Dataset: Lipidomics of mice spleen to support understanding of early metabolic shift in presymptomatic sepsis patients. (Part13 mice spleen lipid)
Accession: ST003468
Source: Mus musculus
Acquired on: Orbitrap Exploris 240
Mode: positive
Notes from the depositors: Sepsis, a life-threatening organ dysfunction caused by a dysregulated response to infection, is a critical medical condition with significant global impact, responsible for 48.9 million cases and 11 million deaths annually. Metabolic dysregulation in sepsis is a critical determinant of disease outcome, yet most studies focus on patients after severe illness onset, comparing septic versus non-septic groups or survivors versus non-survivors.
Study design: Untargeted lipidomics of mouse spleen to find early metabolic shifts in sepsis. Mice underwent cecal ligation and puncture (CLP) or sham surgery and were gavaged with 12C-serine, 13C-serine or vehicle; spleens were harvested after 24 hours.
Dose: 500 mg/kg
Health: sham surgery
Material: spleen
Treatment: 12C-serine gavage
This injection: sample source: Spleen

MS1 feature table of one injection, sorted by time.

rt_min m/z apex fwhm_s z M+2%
6.74 855.514 3.3e5 7 - -
6.74 841.526 3.2e5 6 1 -
6.74 793.544 2.4e5 6 - -
6.74 813.532 2.3e5 5 - -
6.74 801.161 1.9e5 9 - -
6.74 726.058 1.8e5 3 - -
6.74 777.499 1.8e5 5 - -
6.75 236.168 2.6e5 20 - -
6.75 823.525 2.2e5 7 - -
6.76 836.199 1.0e6 7 - -
6.76 837.200 9.2e5 7 1 39
6.77 864.229 6.1e5 6 1 69
6.77 520.225 2.7e5 5 - -
6.77 893.262 2.7e5 7 1 -
6.77 879.286 2.3e5 11 - -
6.79 640.231 8.0e5 7 1 39
6.79 844.526 5.9e5 7 1 18
6.80 740.522 1.2e6 9 - -
6.80 890.523 2.9e5 7 1 -
6.81 790.576 3.7e5 9 1 -
6.83 770.570 7.1e5 10 1 -
6.85 968.259 5.0e5 10 1 82
6.85 910.218 3.1e5 17 - -
6.86 772.528 1.4e6 8 1 17
6.86 915.196 4.9e5 22 - -
6.86 911.218 3.2e5 16 - -
6.86 954.244 2.8e5 9 1 72
6.87 728.520 9.2e5 9 1 -
6.88 940.228 6.6e5 10 1 100
6.91 790.492 2.1e5 7 - -
6.94 761.201 2.9e5 7 1 31
6.95 760.200 3.6e5 7 - -
6.96 680.480 3.3e5 7 1 -
6.97 812.543 3.0e5 8 1 -
6.98 790.538 2.4e5 8 1 -
6.98 1042.279 2.1e5 9 1 82
6.99 760.628 2.6e5 8 1 -
7.01 986.216 3.6e5 12 1 105
7.01 737.641 3.3e5 9 - -
7.01 854.569 2.8e5 10 1 17
7.01 746.512 1.8e5 7 1 -
7.04 874.492 5.3e5 9 1 16
7.05 858.526 8.3e5 9 1 15
7.05 880.508 2.4e5 8 1 -
7.05 896.474 2.1e5 8 1 -
7.06 686.219 8.2e5 10 - -
7.06 729.590 7.2e5 9 1 12
7.06 736.511 1.7e5 8 1 -
7.07 687.220 5.9e5 10 1 36
7.13 526.483 2.6e5 7 - -
7.14 767.576 2.2e5 8 - -
7.15 816.506 3.8e5 9 1 -
7.15 892.540 2.0e5 30 - -
7.16 359.029 2.1e5 6 - -
7.17 785.285 4.0e5 7 - -
7.17 355.070 3.1e5 7 - -
7.17 758.277 2.3e5 6 - -
7.17 750.217 1.8e5 6 - -
7.18 800.322 1.3e6 6 1 46
7.18 667.176 9.8e5 7 1 50
7.18 786.309 7.5e5 7 - -
7.18 787.313 6.6e5 7 1 33
7.18 766.574 5.1e5 14 - -
7.18 765.191 3.9e5 7 1 51
7.18 429.089 2.7e5 6 1 -
7.18 733.643 2.1e5 8 - -
7.18 1210.813 2.1e5 7 - -
7.18 736.567 2.1e5 11 - -
7.18 385.754 1.9e5 6 - -
7.19 836.200 5.0e5 9 - -
7.19 771.272 2.6e5 7 - -
7.19 609.326 2.1e5 7 1 -
7.19 625.298 2.0e5 6 - -
7.19 864.232 1.7e5 7 - -
7.20 760.200 1.3e6 7 1 58
7.20 790.248 7.9e5 7 1 47
7.20 570.458 2.8e5 14 - -
7.20 482.405 2.3e5 63 - -
7.20 752.539 2.3e5 4 - -
7.20 604.371 1.9e5 6 - -
7.21 427.252 2.7e5 5 - -
7.22 454.462 4.6e5 7 1 -
7.22 738.507 4.3e5 9 - -
7.22 837.198 3.3e5 8 1 45
7.22 912.205 2.2e5 3 - -
7.22 968.262 2.0e5 5 1 -
7.22 994.503 1.9e5 5 - -
7.24 884.614 2.9e5 6 - -
7.24 222.113 2.5e5 9 - -
7.25 909.546 1.9e6 7 1 18
7.25 274.274 2.6e5 38 - -
7.25 236.168 2.2e5 5 - -
7.26 371.240 4.2e5 22 - -
7.26 514.395 1.9e5 3 - -
7.27 925.514 1.0e6 7 1 -
7.27 932.622 5.6e5 6 1 -
7.28 742.577 1.0e6 7 1 -
7.28 770.511 7.7e5 14 - -
7.28 840.625 6.7e5 10 - -
7.29 855.661 5.9e5 8 1 -
7.30 203.086 1.4e6 7 - -
7.30 866.525 1.3e6 10 1 -
7.30 410.762 1.1e6 6 2 -
7.31 801.545 1.5e6 4 2 -
7.31 1184.841 1.1e6 6 1 -
7.31 793.556 1.1e6 7 2 -
7.31 805.051 9.0e5 7 - -
7.31 841.623 6.3e5 8 - -
7.31 835.536 5.6e5 7 - -
7.31 931.610 5.1e5 10 - -
7.31 792.520 5.0e5 4 - -
7.31 1219.836 5.0e5 7 - -
7.31 941.546 4.8e5 8 - -
7.31 1184.333 4.2e5 5 - -
7.31 763.529 3.9e5 10 - -
7.31 818.603 3.7e5 12 - -
7.31 765.480 3.3e5 5 - -
7.31 283.175 3.0e5 19 - -
7.32 786.504 1.1e6 8 1 -
7.32 1218.326 6.4e5 5 2 -
7.32 1195.326 4.8e5 4 - -
7.32 1192.324 4.8e5 4 2 -
7.32 771.514 3.8e5 12 - -
7.32 389.397 3.7e5 79 - -
7.32 227.451 3.3e5 7 - -
7.33 872.538 1.1e6 7 1 -
7.33 934.512 5.4e5 10 - -
7.33 889.525 5.2e5 8 - -
7.33 862.507 3.7e5 5 - -
7.33 222.112 3.3e5 10 - -
7.34 762.530 8.5e5 10 - -
7.34 1185.342 7.2e5 8 2 -
7.36 930.608 7.9e5 9 - -
7.36 938.532 6.0e5 5 - -
7.36 227.449 2.4e5 4 - -
7.37 966.529 4.6e5 8 - -
7.37 805.603 2.8e5 4 - -
7.37 517.885 2.2e5 4 - -
7.38 756.548 3.4e5 3 - -
7.38 482.405 3.2e5 7 - -
7.40 722.513 7.1e5 7 1 -
7.41 432.280 2.2e5 8 - -
7.41 730.535 1.7e5 5 - -
7.44 540.535 5.7e5 7 1 -
7.44 607.391 1.9e5 7 - -
7.45 659.528 9.9e5 6 1 12
7.46 680.480 6.2e5 7 1 -
7.46 586.438 5.1e5 7 1 -
7.46 282.905 2.2e5 8 - -
7.48 631.497 2.5e5 6 - -
7.48 755.579 2.4e5 10 - -
7.49 368.425 2.0e5 9 - -
7.49 865.651 1.7e5 6 - -
7.50 816.263 1.8e6 7 1 61
7.50 873.160 1.3e6 7 1 77
7.51 880.591 7.1e5 7 - -
7.51 577.519 5.0e5 9 1 -
7.51 893.259 4.6e5 5 - -
7.51 788.232 3.4e5 5 1 63
7.51 863.565 2.4e5 5 - -
7.51 424.272 2.1e5 5 - -
7.52 857.184 1.5e6 7 1 71
7.52 766.562 1.1e6 9 1 -
7.52 864.230 7.1e5 7 1 78
7.52 558.486 7.0e5 6 - -
7.52 754.575 5.9e5 10 - -
7.52 727.572 3.4e5 8 1 -
7.52 892.260 2.8e5 3 - -
7.52 868.239 2.8e5 5 - -
7.52 609.593 2.7e5 4 - -
7.52 724.561 2.5e5 3 - -
7.52 438.379 2.3e5 13 - -
7.52 528.410 2.0e5 10 - -
7.52 236.168 1.9e5 13 - -
7.53 836.198 1.7e6 7 - -
7.53 837.200 1.5e6 7 - -
7.53 846.540 1.4e6 7 - -
7.53 536.504 1.3e6 6 1 -
7.53 518.493 8.9e5 6 1 -
7.53 878.244 6.2e5 7 1 -
7.53 821.183 5.4e5 6 1 -
7.53 866.642 3.1e5 8 1 -
7.53 574.459 2.6e5 3 - -
7.53 864.523 2.1e5 5 - -
7.53 331.248 2.1e5 14 - -
7.53 424.363 2.0e5 10 - -
7.53 739.533 2.0e5 5 - -
7.53 804.490 1.9e5 6 - -
7.53 225.132 1.9e5 7 - -
7.53 565.354 1.8e5 9 - -
7.54 838.197 1.5e6 6 1 23
7.54 686.219 1.4e6 8 1 45
7.54 818.606 1.1e6 8 1 -
7.54 834.529 1.0e6 9 1 -
7.54 850.492 5.7e5 6 - -
7.54 892.538 5.2e5 14 1 -
7.54 774.545 4.7e5 7 1 -
7.55 682.563 3.9e5 5 - -
7.55 881.595 3.3e5 7 - -
7.55 913.198 3.0e5 6 - -
